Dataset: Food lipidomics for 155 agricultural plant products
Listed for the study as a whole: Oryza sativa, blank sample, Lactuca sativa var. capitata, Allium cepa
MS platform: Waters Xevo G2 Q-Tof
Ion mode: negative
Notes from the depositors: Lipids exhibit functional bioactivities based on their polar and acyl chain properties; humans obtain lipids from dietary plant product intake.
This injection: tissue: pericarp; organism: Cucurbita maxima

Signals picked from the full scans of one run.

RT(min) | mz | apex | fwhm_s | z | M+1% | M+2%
9.38 | 692.4348 | 6.4e2 | 3 | - | - | -
9.38 | 322.7212 | 2.4e2 | 3 | - | - | -
9.38 | 758.4523 | 2.1e2 | 3 | - | - | -
9.39 | 142.8806 | 3.6e2 | 2 | - | - | -
9.39 | 199.8058 | 3.2e2 | 4 | - | - | -
9.39 | 144.8844 | 2.8e2 | 2 | - | - | -
9.39 | 158.9778 | 2.0e2 | 2 | - | - | -
9.40 | 120.0587 | 3.3e2 | 2 | - | - | -
9.40 | 734.4606 | 2.6e2 | 2 | - | - | -
9.41 | 694.4534 | 3.4e2 | 3 | - | - | -
9.42 | 694.4657 | 5.2e2 | 4 | - | - | -
9.42 | 139.0086 | 2.6e2 | 1 | - | - | -
9.42 | 729.4220 | 2.0e2 | 2 | - | - | -
9.42 | 737.4485 | 2.9e2 | 1 | - | - | -
9.42 | 124.0510 | 2.4e2 | 2 | - | - | -
9.42 | 727.4124 | 2.4e2 | 4 | - | - | -
9.42 | 226.8963 | 4.0e2 | 2 | - | - | -
9.42 | 767.4300 | 3.3e2 | 2 | - | - | -
9.42 | 107.0254 | 2.7e2 | 4 | - | - | -
9.43 | 219.8472 | 3.4e2 | 3 | - | - | -
9.43 | 791.4217 | 2.5e2 | 4 | - | - | -
9.43 | 938.5426 | 2.4e2 | 2 | - | - | -
9.44 | 148.0490 | 2.9e2 | 2 | - | - | -
9.44 | 160.8421 | 2.2e2 | 2 | - | - | -
9.44 | 320.7242 | 2.1e2 | 2 | - | - | -
9.45 | 120.0538 | 2.2e2 | 3 | - | - | -
9.45 | 139.0066 | 2.1e2 | 1 | - | - | -
9.46 | 789.4031 | 2.9e2 | 6 | - | - | -
9.47 | 377.2791 | 2.4e2 | 2 | - | - | -
9.48 | 146.9717 | 1.9e2 | 2 | - | - | -
9.48 | 694.4650 | 3.8e2 | 2 | - | - | -
9.48 | 673.4910 | 2.1e2 | 3 | - | - | -
9.48 | 160.8439 | 2.1e2 | 3 | - | - | -
9.48 | 732.4491 | 3.6e2 | 3 | - | - | -
9.48 | 430.6285 | 2.4e2 | 3 | - | - | -
9.49 | 672.4723 | 5.4e2 | 5 | - | - | -
9.49 | 692.4461 | 4.2e2 | 4 | - | - | -
9.49 | 100.9334 | 2.9e2 | 4 | - | - | -
9.50 | 162.8403 | 2.7e2 | 7 | - | - | -
9.50 | 195.8096 | 6.9e2 | 3 | - | - | -
9.50 | 695.4691 | 6.1e2 | 2 | 1 | 51 | -
9.51 | 756.4407 | 3.6e2 | 3 | - | - | -
9.51 | 216.9124 | 2.6e2 | 1 | - | - | -
9.52 | 695.4600 | 6.1e2 | 4 | 1 | 51 | -
9.53 | 729.4186 | 4.9e2 | 2 | - | - | -
9.53 | 195.8131 | 4.7e2 | 1 | - | - | -
9.53 | 698.4933 | 3.4e2 | 4 | - | - | -
9.53 | 136.0554 | 3.9e2 | 2 | - | - | -
9.54 | 123.0544 | 2.0e2 | 2 | - | - | -
9.54 | 187.9440 | 3.2e2 | 1 | - | - | -
9.54 | 146.9719 | 2.7e2 | 1 | - | - | -
9.54 | 224.9012 | 2.0e2 | 3 | - | - | -
9.54 | 231.9368 | 1.8e2 | 2 | - | - | -
9.55 | 485.2879 | 2.4e2 | 3 | - | - | -
9.55 | 286.7579 | 2.4e2 | 5 | - | - | -
9.56 | 755.4471 | 2.3e2 | 2 | - | - | -
9.56 | 692.4447 | 6.6e2 | 2 | - | - | -
9.56 | 697.4778 | 6.7e2 | 2 | - | - | -
9.56 | 106.0406 | 5.0e2 | 3 | - | - | -
9.56 | 121.0431 | 3.1e2 | 3 | - | - | -
9.57 | 672.4779 | 3.6e2 | 2 | - | - | -
9.57 | 322.7132 | 3.3e2 | 3 | - | - | -
9.57 | 988.8642 | 2.4e2 | 4 | - | - | -
9.57 | 139.0055 | 2.2e2 | 2 | - | - | -
9.57 | 811.3855 | 2.1e2 | 2 | - | - | -
9.57 | 195.8110 | 4.6e2 | 5 | - | - | -
9.58 | 197.8102 | 5.6e2 | 3 | - | - | -
9.58 | 768.4158 | 2.0e2 | 3 | - | - | -
9.58 | 160.8415 | 1.9e2 | 1 | - | - | -
9.58 | 148.0542 | 1.9e2 | 3 | - | - | -
9.58 | 694.4495 | 2.7e2 | 4 | - | - | -
9.58 | 734.4566 | 2.4e2 | 2 | - | - | -
9.58 | 134.0385 | 2.0e2 | 2 | - | - | -
9.59 | 123.0585 | 2.2e2 | 3 | - | - | -
9.59 | 737.4306 | 2.0e2 | 1 | - | - | -
9.59 | 318.7207 | 2.1e2 | 2 | - | - | -
9.59 | 162.8424 | 2.1e2 | 2 | - | - | -
9.60 | 693.4597 | 7.3e2 | 2 | - | - | -
9.60 | 127.0565 | 6.0e2 | 1 | - | - | -
9.60 | 673.4789 | 3.7e2 | 5 | - | - | -
9.60 | 255.8233 | 2.9e2 | 2 | - | - | -
9.60 | 199.7991 | 4.0e2 | 3 | - | - | -
9.60 | 286.7576 | 3.9e2 | 2 | - | - | -
9.61 | 732.4528 | 3.2e2 | 3 | - | - | -
9.61 | 320.7190 | 4.9e2 | 2 | - | - | -
9.61 | 199.8055 | 4.7e2 | 3 | - | - | -
9.61 | 226.9035 | 3.3e2 | 3 | - | - | -
9.61 | 937.5366 | 3.0e2 | 2 | - | - | -
9.61 | 107.0279 | 3.0e2 | 2 | - | - | -
9.61 | 1002.8491 | 2.9e2 | 2 | - | - | -
9.61 | 791.4097 | 1.9e2 | 4 | - | - | -
9.62 | 160.8448 | 2.5e2 | 3 | - | - | -
9.62 | 134.0378 | 2.3e2 | 2 | - | - | -
9.62 | 732.4415 | 2.3e2 | 3 | - | - | -
9.62 | 485.2716 | 3.1e2 | 2 | - | - | -
9.62 | 938.5453 | 1.9e2 | 3 | - | - | -
9.63 | 136.0498 | 2.0e2 | 6 | - | - | -
9.63 | 124.0538 | 2.3e2 | 2 | - | - | -
9.63 | 672.4685 | 5.0e2 | 9 | 1 | 54 | -
9.63 | 1003.8596 | 3.0e2 | 2 | - | - | -
9.63 | 221.8439 | 2.7e2 | 3 | - | - | -
9.64 | 142.8821 | 5.2e2 | 1 | - | - | -
9.64 | 146.9665 | 2.5e2 | 4 | - | - | -
9.64 | 106.0414 | 2.0e2 | 6 | - | - | -
9.65 | 756.4586 | 3.8e2 | 2 | - | - | -
9.65 | 158.9749 | 1.9e2 | 2 | - | - | -
9.66 | 144.8828 | 5.1e2 | 3 | - | - | -
9.66 | 767.4192 | 3.7e2 | 4 | - | - | -
9.66 | 754.4325 | 3.5e2 | 2 | - | - | -
9.66 | 123.0563 | 2.9e2 | 6 | - | - | -
9.66 | 322.7197 | 4.3e2 | 3 | - | - | -
9.66 | 694.4650 | 5.2e2 | 1 | - | - | -
9.67 | 158.9802 | 2.7e2 | 2 | - | - | -
9.67 | 769.4391 | 2.0e2 | 2 | - | - | -
9.68 | 142.8834 | 3.9e2 | 6 | - | - | -
9.68 | 112.9857 | 3.7e2 | 1 | - | - | -
9.68 | 137.0368 | 3.2e2 | 3 | - | - | -
9.68 | 732.4410 | 2.5e2 | 2 | - | - | -
9.68 | 729.4259 | 2.3e2 | 3 | - | - | -
9.68 | 694.4512 | 2.9e2 | 2 | - | - | -
9.68 | 952.5254 | 2.0e2 | 2 | - | - | -
9.69 | 1002.8463 | 6.6e2 | 6 | 1 | 81 | -
9.69 | 146.8825 | 2.4e2 | 2 | - | - | -
9.69 | 320.7212 | 4.4e2 | 4 | - | - | -
9.69 | 733.4603 | 2.1e2 | 2 | - | - | -
9.70 | 123.0589 | 4.2e2 | 2 | - | - | -
9.71 | 195.8108 | 3.8e2 | 3 | - | - | -
9.71 | 318.7200 | 2.2e2 | 3 | - | - | -
9.71 | 486.2899 | 2.4e2 | 3 | - | - | -
9.71 | 781.4359 | 2.0e2 | 2 | - | - | -
9.72 | 144.8847 | 5.5e2 | 2 | - | - | -
9.72 | 221.8511 | 2.6e2 | 1 | - | - | -
9.72 | 737.4347 | 2.4e2 | 2 | - | - | -
9.73 | 485.2833 | 2.2e2 | 2 | - | - | -
9.74 | 695.4640 | 5.3e2 | 4 | - | - | -
9.74 | 107.0272 | 3.4e2 | 3 | - | - | -
9.74 | 187.9411 | 2.9e2 | 4 | - | - | -
9.74 | 158.9738 | 2.3e2 | 1 | - | - | -
9.75 | 673.4803 | 6.0e2 | 2 | - | - | -
9.75 | 1003.8662 | 3.4e2 | 1 | - | - | -
9.75 | 938.5292 | 2.2e2 | 2 | - | - | -
9.76 | 286.7604 | 4.7e2 | 2 | - | - | -
9.76 | 182.8383 | 2.3e2 | 6 | - | - | -
9.76 | 100.9316 | 2.0e2 | 6 | - | - | -
9.76 | 195.8121 | 4.5e2 | 2 | - | - | -
9.77 | 1003.8485 | 3.2e2 | 2 | - | - | -
9.77 | 255.8223 | 1.9e2 | 2 | - | - | -
9.77 | 162.8946 | 1.9e2 | 3 | - | - | -
9.77 | 754.4316 | 3.4e2 | 2 | - | - | -
9.77 | 1002.8377 | 2.8e2 | 3 | - | - | -
9.77 | 320.7174 | 2.5e2 | 2 | - | - | -
9.78 | 732.4499 | 3.3e2 | 5 | - | - | -
9.78 | 692.4331 | 3.3e2 | 1 | - | - | -
9.78 | 130.0430 | 2.2e2 | 2 | - | - | -
9.79 | 695.4586 | 5.1e2 | 4 | - | - | -
9.79 | 737.4509 | 2.2e2 | 2 | - | - | -
9.79 | 286.7546 | 3.7e2 | 3 | - | - | -
9.80 | 729.4074 | 3.5e2 | 2 | - | - | -
9.80 | 139.0552 | 2.3e2 | 2 | - | - | -
9.81 | 672.4773 | 7.2e2 | 2 | - | - | -
9.81 | 697.4745 | 3.4e2 | 4 | - | - | -
9.81 | 107.0242 | 2.3e2 | 2 | - | - | -
9.81 | 127.0543 | 2.3e2 | 1 | - | - | -
9.81 | 187.9464 | 2.1e2 | 3 | - | - | -
9.81 | 789.4226 | 3.1e2 | 2 | 1 | 47 | -
9.81 | 430.6300 | 2.6e2 | 2 | - | - | -
9.81 | 324.7182 | 2.3e2 | 4 | - | - | -
9.83 | 142.8885 | 4.7e2 | 2 | - | - | -
9.83 | 144.8833 | 3.8e2 | 4 | - | - | -
9.83 | 216.9072 | 3.7e2 | 2 | - | - | -
9.83 | 219.8437 | 3.4e2 | 4 | - | - | -
9.83 | 789.3874 | 1.9e2 | 3 | - | - | -
9.83 | 692.4492 | 4.2e2 | 1 | - | - | -
9.83 | 169.8772 | 2.6e2 | 2 | - | - | -
9.84 | 109.0374 | 6.3e2 | 3 | - | - | -
9.84 | 937.5380 | 3.3e2 | 3 | - | - | -
9.84 | 123.0557 | 4.2e2 | 2 | - | - | -
9.85 | 672.4674 | 7.5e2 | 1 | - | - | -
9.85 | 727.4148 | 3.1e2 | 5 | - | - | -
9.85 | 199.8029 | 4.5e2 | 2 | - | - | -
9.85 | 142.8826 | 4.3e2 | 2 | - | - | -
9.85 | 106.0397 | 3.1e2 | 1 | - | - | -
9.86 | 937.5237 | 3.3e2 | 4 | - | - | -
9.87 | 106.0431 | 2.6e2 | 3 | - | - | -
9.87 | 162.8404 | 2.6e2 | 2 | - | - | -
9.87 | 699.4996 | 1.9e2 | 4 | - | - | -
9.87 | 768.4309 | 3.2e2 | 3 | - | - | -
9.88 | 182.8340 | 3.4e2 | 2 | - | - | -
9.88 | 320.7180 | 5.8e2 | 2 | - | - | -
9.88 | 127.0511 | 2.9e2 | 2 | - | - | -
9.88 | 199.8074 | 3.5e2 | 3 | - | - | -
9.89 | 129.9364 | 2.2e2 | 2 | - | - | -
9.90 | 695.4640 | 6.9e2 | 1 | - | - | -
9.90 | 139.0081 | 2.5e2 | 3 | - | - | -
9.90 | 811.3944 | 1.9e2 | 3 | - | - | -
9.90 | 755.4252 | 3.2e2 | 1 | - | - | -
9.90 | 124.0535 | 3.2e2 | 1 | - | - | -
9.90 | 160.8431 | 2.0e2 | 4 | - | - | -
9.91 | 673.4751 | 3.3e2 | 2 | - | - | -
9.92 | 692.4540 | 3.0e2 | 4 | - | - | -
